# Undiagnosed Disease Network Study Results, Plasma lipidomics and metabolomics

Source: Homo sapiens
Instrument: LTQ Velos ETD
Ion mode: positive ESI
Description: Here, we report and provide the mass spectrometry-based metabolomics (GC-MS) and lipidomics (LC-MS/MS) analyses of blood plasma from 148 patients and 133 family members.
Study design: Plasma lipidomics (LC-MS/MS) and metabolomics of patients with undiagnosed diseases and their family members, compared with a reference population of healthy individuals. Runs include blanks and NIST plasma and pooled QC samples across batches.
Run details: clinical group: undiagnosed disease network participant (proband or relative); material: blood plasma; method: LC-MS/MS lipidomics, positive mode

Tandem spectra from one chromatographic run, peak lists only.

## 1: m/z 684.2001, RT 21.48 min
147.0654 110
149.0446 200
167.0551 17
207.0319 125
209.0110 12
221.0840 423
223.0632 58
225.0425 183
239.0947 83
266.9986 117
281.0507 175
285.0093 118
295.1031 28
299.0611 76
324.9863 19
326.9648 14
341.0173 999
355.0692 541
359.0280 428
400.9840 145
415.0364 30
418.9940 25
429.0881 352
475.0032 65
489.0549 25

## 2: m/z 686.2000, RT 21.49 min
147.0653 210
149.0445 319
151.0413 61
207.0322 158
221.0839 589
222.0847 169
223.0792 195
225.0424 256
226.0421 60
227.0392 80
239.0949 97
266.9982 145
268.9953 80
281.0502 195
282.0522 88
283.0486 125
285.0096 108
287.0058 87
299.0600 115
301.0591 57
341.0168 899
342.0179 551
343.0148 999
355.0690 519
356.0697 297
357.0669 620
359.0273 380
360.0285 217
361.0254 445
400.9836 81
401.9825 82
402.9822 147
429.0872 204
430.0884 160
431.0862 471
477.0003 83

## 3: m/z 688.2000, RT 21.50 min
207.0177 16
221.0265 22
223.1503 26
269.0271 21
282.0991 11
283.1503 25
296.1598 16
297.0941 28
341.1204 76
342.0144 36
343.0267 188
344.0916 88
345.1210 81
355.1723 59
356.1151 68
357.1178 239
358.1925 165
359.0636 102
361.0688 25
362.7102 20
429.0627 145
430.1122 289
431.0857 999
432.0999 623
433.0752 899
433.8848 16
447.2096 37
448.2384 11
449.2040 20
493.1442 14
655.2003 11
671.2604 23

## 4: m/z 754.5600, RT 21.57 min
270.2467 11
294.2717 17
296.3351 13
361.2148 160
362.2498 265
363.2258 179
392.2430 653
393.2490 999
394.2359 519
613.5983 20
735.5143 57
736.5215 292

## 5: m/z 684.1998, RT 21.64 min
147.0654 127
149.0445 233
167.0557 12
207.0318 121
209.0108 16
221.0839 400
223.0634 54
225.0425 188
239.0946 90
266.9985 120
281.0506 191
285.0093 121
295.1030 19
299.0609 73
324.9865 31
326.9642 18
341.0171 999
355.0690 489
359.0278 449
400.9838 142
415.0370 30
418.9943 30
429.0879 227
475.0026 54
489.0601 14

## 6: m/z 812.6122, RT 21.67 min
184.0396 999
185.1253 27
524.5014 15
627.5187 26
628.5403 82
629.5660 34
687.5976 11
751.5923 53
752.5281 495
753.5418 169
754.5399 32
794.7314 13

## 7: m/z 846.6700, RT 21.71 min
184.0297 201
506.4022 10
578.4277 11
663.5296 16
683.7927 12
786.4585 36
787.6262 157
788.6368 999
807.6730 12
810.3601 11

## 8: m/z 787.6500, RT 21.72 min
184.0342 999
185.1073 166
186.2052 37
768.5850 24
769.6343 102

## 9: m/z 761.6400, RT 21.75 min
184.0368 999
185.0388 334
186.0345 97
742.8005 10
743.6865 147

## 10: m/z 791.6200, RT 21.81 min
124.9996 36
184.0731 999
185.0766 309
186.0774 202
187.0810 22

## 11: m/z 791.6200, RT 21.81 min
184.0283 999
185.0283 328
186.0275 142
187.0785 11
762.1743 19

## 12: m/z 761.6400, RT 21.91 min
184.0226 999
184.9907 301
186.0054 112
742.6315 22
743.5363 161

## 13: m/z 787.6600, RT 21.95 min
184.0585 999
185.0624 195
186.0421 78
768.6221 21
769.6371 129

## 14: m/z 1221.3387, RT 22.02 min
267.1077 70
267.9260 35
281.2100 160
281.9344 239
282.9225 71
299.1967 30
341.1951 176
355.1061 282
356.1115 102
370.9135 77
429.0892 277
430.0405 185
431.2487 172
503.0432 241
504.0280 69
505.0724 123
519.3711 46
579.2652 24
595.0041 90
651.1758 197
724.9979 71
785.8209 33
817.6408 464
909.2927 227
921.2399 90
949.2300 34
1171.3542 69
1186.1273 327
1187.1649 999
1188.1848 76

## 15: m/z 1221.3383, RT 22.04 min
280.9995 82
294.9408 91
340.9160 127
342.0875 26
354.9996 310
358.8572 81
372.1412 65
415.1404 103
429.0097 462
430.0109 440
446.1245 32
502.7916 193
504.1543 76
577.1741 45
889.9706 54
1122.8757 77
1179.6481 39
1184.1370 66
1185.1161 611
1186.1664 999

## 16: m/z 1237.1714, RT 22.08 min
756.9338 24
832.1688 118
878.9593 17
892.9749 45
936.0299 12
1012.8915 72
1025.9788 19
1026.9513 97
1098.8978 31
1099.9440 67
1100.9169 364
1112.9022 38
1114.0760 28
1114.9170 382
1116.4683 13
1129.2466 44
1130.0110 50
1131.0333 524
1187.6887 37
1188.9425 999
1189.5928 40
1190.2008 11
1202.9868 354
1204.2780 46
1205.0588 163
1220.2177 64
1220.9797 238

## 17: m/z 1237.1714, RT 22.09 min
742.8287 13
744.1165 22
811.5237 13
826.9417 12
831.2760 63
922.1769 10
922.8519 11
935.5988 19
950.9123 11
952.0034 13
1011.8303 45
1025.9031 57
1026.8318 13
1029.1111 15
1039.7635 11
1081.7765 10
1099.7947 361
1112.9320 35
1114.0054 417
1128.9414 150
1129.9480 520
1130.9286 15
1187.8715 999
1188.5574 32
1201.9808 417
1202.9088 12
1203.8679 189
1204.4889 22
1219.1699 64
1219.9760 275
1220.6348 32
1221.6007 14

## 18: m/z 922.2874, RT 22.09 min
90.1002 13
94.9863 12
107.8771 12
147.0650 68
149.0442 94
207.0321 46
221.0831 39
223.0633 131
225.0429 64
226.0438 13
237.0790 261
247.9817 11
266.9986 236
267.9229 12
281.0509 357
285.0092 217
297.0739 20
299.0612 168
324.9824 17
326.9647 20
337.8116 15
339.0330 15
341.0172 434
355.0691 999
359.0273 204
371.1012 49
415.0355 33
429.0869 87
565.4240 13
739.5946 21
752.3688 13
888.0983 14
893.0499 17

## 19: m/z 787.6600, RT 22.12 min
184.0415 999
185.0499 223
186.0032 76
663.5806 11
768.7778 30
769.6375 149

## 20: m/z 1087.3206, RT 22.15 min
249.0647 59
250.9445 43
266.9890 65
269.0279 42
281.1475 238
282.1127 149
300.1344 36
324.9612 49
341.1659 200
342.0092 42
343.0721 48
355.0066 642
355.9582 461
357.0766 448
359.2612 37
371.0421 158
373.0859 54
429.1076 469
430.0610 167
431.0903 314
445.0453 86
446.0580 72
503.0662 229
504.1220 174
505.1166 242
520.1856 49
578.9227 127
651.9973 38
653.2162 38
800.9681 44
1009.9396 43
1036.8304 46
1038.2983 324
1039.1864 999
1053.1173 430
1057.4196 53

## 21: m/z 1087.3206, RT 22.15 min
250.8994 67
251.9907 32
266.9940 139
267.9603 60
281.0358 320
282.1657 101
286.1992 50
325.0687 94
341.0376 132
341.9951 71
355.0228 999
356.0383 477
370.2629 50
371.1449 197
372.1360 57
415.0633 42
429.0864 717
430.0994 381
445.2422 144
446.1582 88
503.0915 331
504.0816 312
519.1830 47
520.3757 40
577.0204 105
578.0881 85
800.1563 55
816.2004 32
982.2820 31
983.1218 51
1022.0161 90
1036.4314 73
1037.5411 248
1038.1691 745
1051.6924 129
1052.3207 283

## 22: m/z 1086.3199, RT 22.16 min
248.9096 22
250.9181 41
264.9882 16
267.0052 64
281.0537 260
295.1504 21
299.0443 22
325.0243 72
341.0210 156
355.0218 999
358.9868 26
371.0782 120
373.1080 15
415.0504 47
429.0002 511
445.1555 122
502.9971 468
519.0562 18
576.2742 21
577.0646 122
650.9280 17
681.2898 17
724.4561 15
798.3666 13
799.1721 15
815.2790 17
908.1757 20
982.1281 37
1019.9263 14
1021.3013 43
1034.9974 18
1036.0398 121
1037.1050 575
1050.4415 29
1051.2572 216
1070.0013 38

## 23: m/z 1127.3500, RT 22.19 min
422.1439 147
498.2235 999
499.5908 393
500.2581 78
671.6694 205
682.8606 120
742.8830 181
755.6774 333
815.4139 90
816.8565 172
818.0952 326
833.8436 189
873.8203 143
905.0452 178
964.7180 328
1039.0159 580
1076.7266 73
1090.3618 159
1109.0231 127
1109.8258 159
1110.7864 243

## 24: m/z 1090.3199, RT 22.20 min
264.2424 87
267.1129 158
267.8680 55
280.9173 287
282.0668 72
283.0406 150
341.1033 113
355.0560 334
356.0288 322
357.0730 562
358.0187 174
359.0878 108
371.1287 92
372.1136 102
429.1617 105
430.0353 203
431.1444 351
432.1230 137
433.1489 120
447.1114 78
503.0681 257
504.1091 195
505.2012 325
507.2053 79
521.1300 54
581.2722 123
586.3934 76
604.7554 83
836.7084 69
969.1708 69
1039.7594 86
1041.0345 999
1055.1586 370
1056.9100 185
1071.9512 55
1073.1323 208

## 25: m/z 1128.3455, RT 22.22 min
245.1438 159
495.4833 82
498.3926 551
550.0308 80
764.5493 234
787.6475 156
877.7739 245
892.0414 307
937.1530 294
954.3555 310
986.8484 162
1009.2261 100
1013.2805 81
1026.0841 129
1042.1453 999
1043.7255 261
1059.9854 386
1112.7351 173
1114.1241 500

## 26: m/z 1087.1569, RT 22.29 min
280.9898 16
342.9036 18
355.0617 31
356.0377 17
357.0378 16
358.9151 12
431.0248 11
503.0891 28
504.1127 13
505.1055 13
578.0431 14
893.0497 13
966.0536 67
966.9774 139
981.0665 11
1039.0255 47
1053.1390 34
1054.8824 999
1055.7444 27
1070.8583 615
1071.8315 19

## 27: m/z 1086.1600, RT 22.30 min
266.9453 11
280.9871 60
341.0652 20
354.9723 124
429.0967 50
503.1014 44
577.1534 16
876.9465 14
891.0189 23
964.9895 317
1036.0475 12
1037.1185 64
1051.5903 66
1052.9696 999
1055.2596 11
1069.0081 691
1069.8101 38

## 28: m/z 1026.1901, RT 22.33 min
147.0653 376
149.0445 675
167.0549 37
202.7881 24
207.0325 92
219.0663 25
221.0840 560
225.0426 164
233.8149 25
239.0947 108
266.9981 43
281.0506 238
285.0092 56
299.0595 105
326.9652 106
341.0162 154
344.9732 98
355.0686 73
359.0274 80
400.9836 366
415.0400 55
418.9999 54
460.9511 360
475.0022 92
488.0968 25
534.9694 409
594.9366 590
608.9896 155
640.8526 42
654.9019 341
668.9562 177
728.9215 999
742.9738 243
816.9871 71
848.8406 35
849.8575 89

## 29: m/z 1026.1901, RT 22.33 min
742.8846 10
816.8346 29
830.8865 30
904.8818 302
919.1058 12
991.5251 12
992.9146 999
993.5908 27
1008.9380 125

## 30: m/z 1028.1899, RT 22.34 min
147.0651 410
149.0445 691
150.0444 90
207.0309 78
221.0840 476
222.0835 83
223.0810 73
225.0432 94
239.0946 102
281.0514 172
283.0482 67
341.0171 97
400.9851 163
402.9786 128
460.9493 178
461.9501 119
462.9493 118
464.1374 57
534.9731 196
535.9717 121
536.9626 164
594.9379 191
595.9418 166
596.9343 355
610.9815 107
654.8911 79
655.8961 80
656.9023 278
670.9515 111
728.9206 195
729.9227 366
730.9201 999
742.9705 97
744.9733 246
851.8242 74
899.0956 69
